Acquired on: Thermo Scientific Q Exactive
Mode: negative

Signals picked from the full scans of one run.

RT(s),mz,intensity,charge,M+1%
68,134.865,2.0e5,-,-
72,162.839,2.4e5,-,-
72,160.842,2.3e5,-,-
72,132.868,2.9e5,-,-
72,134.865,2.6e5,-,-
75,132.868,2.8e5,-,-
75,134.865,2.6e5,-,-
79,132.868,1.5e5,-,-
104,95.952,5.6e5,-,-
104,208.934,4.3e5,-,-
104,112.955,2.9e5,-,-
104,210.931,1.7e5,-,-
104,186.103,6.9e5,-,-
104,144.045,7.1e5,1,9
104,196.994,2.8e5,1,3
104,300.968,1.9e5,-,-
104,154.947,1.5e5,-,-
105,336.898,1.3e5,1,25
107,278.000,1.7e5,-,-
107,146.966,5.7e5,-,-
107,235.953,4.9e5,-,-
107,356.171,1.9e5,1,17
107,124.984,1.5e5,-,-
111,75.008,6.3e5,-,-
111,130.087,5.9e5,-,-
111,116.071,3.1e5,-,-
112,134.047,5.4e5,-,-
112,115.040,3.1e5,-,-
117,489.277,4.5e5,1,32
117,105.960,1.5e5,-,-
118,98.949,2.6e5,-,-
120,473.282,8.9e5,1,28
121,265.147,2.4e6,1,14
121,309.174,3.4e5,1,16
121,353.200,2.1e5,-,-
122,485.282,1.7e6,1,30
122,339.199,1.7e6,1,21
122,547.282,2.0e5,1,29
123,325.184,4.1e6,1,20
124,311.168,4.3e6,1,18
124,297.153,1.5e6,1,16
124,250.144,2.5e5,-,-
125,283.110,2.3e5,1,17
125,100.004,2.2e5,-,-
127,303.200,2.4e5,1,16
128,275.168,8.2e5,1,15
130,179.038,2.5e5,-,-
132,248.080,4.0e5,2,27
133,497.166,1.5e5,1,26
135,321.210,1.3e5,1,18
137,271.228,1.4e5,1,17
138,82.954,1.5e5,-,-
139,367.357,1.3e5,1,29
141,325.311,2.1e5,1,20
141,339.326,1.9e5,1,27
142,73.029,2.2e5,-,-
142,311.295,1.3e6,1,24
142,278.000,1.5e5,-,-
142,134.894,2.4e5,-,-
142,95.025,2.3e5,-,-
142,269.139,2.3e5,1,18
142,297.280,2.2e5,1,26
143,146.966,5.8e5,-,-
143,235.953,3.8e5,-,-
143,284.110,1.4e5,-,-
143,115.076,2.0e5,-,-
143,284.417,1.4e5,-,-
144,343.285,6.6e5,1,25
144,283.264,1.0e8,1,20
144,567.535,6.6e5,1,39
144,379.251,3.7e5,1,22
144,281.248,4.9e6,1,19
144,194.905,2.8e5,-,-
145,539.503,1.1e6,1,39
145,269.248,1.1e6,1,18
145,279.233,9.3e5,1,17
145,339.927,1.4e5,-,-
145,134.047,4.5e5,-,-
145,115.920,4.1e5,-,-
145,83.025,3.8e5,-,-
145,393.240,2.8e5,1,19
145,256.107,1.9e5,-,-
145,267.232,1.5e5,-,-
145,171.102,4.1e5,-,-
145,510.129,1.8e5,1,28
145,256.102,1.7e5,-,-
145,301.238,1.3e5,-,-
146,255.232,1.2e8,1,18
146,447.133,2.3e6,1,21
146,315.253,9.1e5,1,22
146,511.472,7.8e5,1,34
146,351.220,4.3e5,1,20
146,221.104,1.8e5,-,-
146,253.217,5.4e5,-,-
146,283.107,3.7e5,-,-
146,187.097,2.4e5,-,-
146,241.217,1.4e6,1,16
146,388.155,2.6e5,1,22
147,143.107,2.7e5,-,-
147,255.099,6.7e5,-,-
147,100.004,2.2e5,-,-
148,134.894,2.5e5,-,-
148,79.957,1.4e5,-,-
148,227.201,4.2e6,1,14
148,299.201,1.1e6,1,23
148,356.171,8.4e5,1,19
148,293.175,3.6e6,1,19
148,236.105,2.6e5,1,19
148,221.154,1.8e5,1,15
149,129.055,2.2e5,-,-
149,301.217,4.3e5,1,21
149,303.232,2.3e5,1,22
149,297.243,1.0e6,1,20
149,253.123,1.8e5,1,21
150,213.186,3.8e5,1,16
150,83.025,8.8e5,1,4
151,100.004,2.1e5,-,-
152,199.170,1.5e6,1,13
152,295.227,1.4e5,1,24
152,269.212,7.4e5,1,19
152,276.029,2.4e5,-,-
153,679.316,2.0e5,1,39
153,185.154,2.5e5,1,13
154,91.022,3.6e5,-,-
154,599.488,3.0e5,-,-
154,299.259,2.9e5,1,23
155,695.311,1.8e6,1,38
155,233.154,4.4e5,1,16
156,627.520,2.4e6,1,41
156,171.139,8.0e5,1,11
156,701.556,3.2e5,1,44
156,529.461,2.3e5,1,38
156,250.145,2.0e5,-,-
157,253.144,4.6e5,1,16
157,209.154,2.2e5,1,12
158,655.551,9.4e5,1,42
158,91.022,5.4e5,-,-
159,283.079,6.1e5,-,-
159,205.159,2.7e6,1,15
159,271.227,3.3e5,1,16
160,157.123,4.2e6,1,10
160,396.347,7.9e5,1,29
160,135.971,3.7e5,-,-
160,115.076,2.3e5,-,-
160,154.947,1.4e5,-,-
160,165.040,9.8e6,1,4
160,314.077,1.9e6,-,-
160,149.009,1.6e6,1,3
160,91.022,1.4e6,1,7
160,297.047,1.3e6,-,-
160,242.176,1.1e6,1,16
160,166.040,9.9e5,1,5
160,501.416,9.4e5,-,-
160,163.076,6.2e5,1,15
160,443.247,5.5e5,1,32
160,225.062,4.0e5,-,-
160,373.045,4.0e5,-,-
160,95.025,2.8e5,-,-
160,76.970,2.3e5,-,-
160,298.046,2.1e5,-,-
160,74.990,2.0e5,-,-
160,299.044,1.9e5,-,-
160,241.039,1.8e5,-,-
160,150.009,1.7e5,-,-
160,445.084,1.4e5,-,-
160,372.064,1.4e5,-,-
161,313.078,1.0e7,-,-
161,223.028,3.4e6,1,4
161,473.383,1.5e6,1,31
161,315.074,1.2e6,1,20
161,119.017,1.2e6,-,-
161,515.431,6.1e5,1,32
161,211.133,4.0e5,-,-
161,208.934,3.3e5,-,-
161,299.026,3.1e5,-,-
161,698.286,2.6e5,-,-
161,387.096,2.2e5,-,-
161,101.060,2.2e5,-,-
161,369.051,2.1e5,-,-
161,215.014,2.1e5,-,-
161,82.954,1.5e5,-,-
161,476.357,1.5e5,-,-
161,210.931,1.4e5,-,-
161,448.065,1.4e5,-,-
161,457.226,3.4e5,-,-
161,487.400,3.4e5,-,-
161,172.957,2.9e5,-,-
161,498.272,2.3e5,-,-
161,539.251,2.0e5,-,-
161,221.154,1.6e5,-,-
161,479.337,1.3e5,-,-
161,141.017,5.4e5,-,-
161,371.065,4.7e5,-,-
161,87.045,2.1e5,-,-
161,451.335,1.5e5,-,-
162,301.165,4.1e5,-,-
162,119.976,2.7e5,-,-
162,438.244,2.7e5,-,-
162,421.308,9.8e5,1,34
162,418.046,8.0e5,-,-
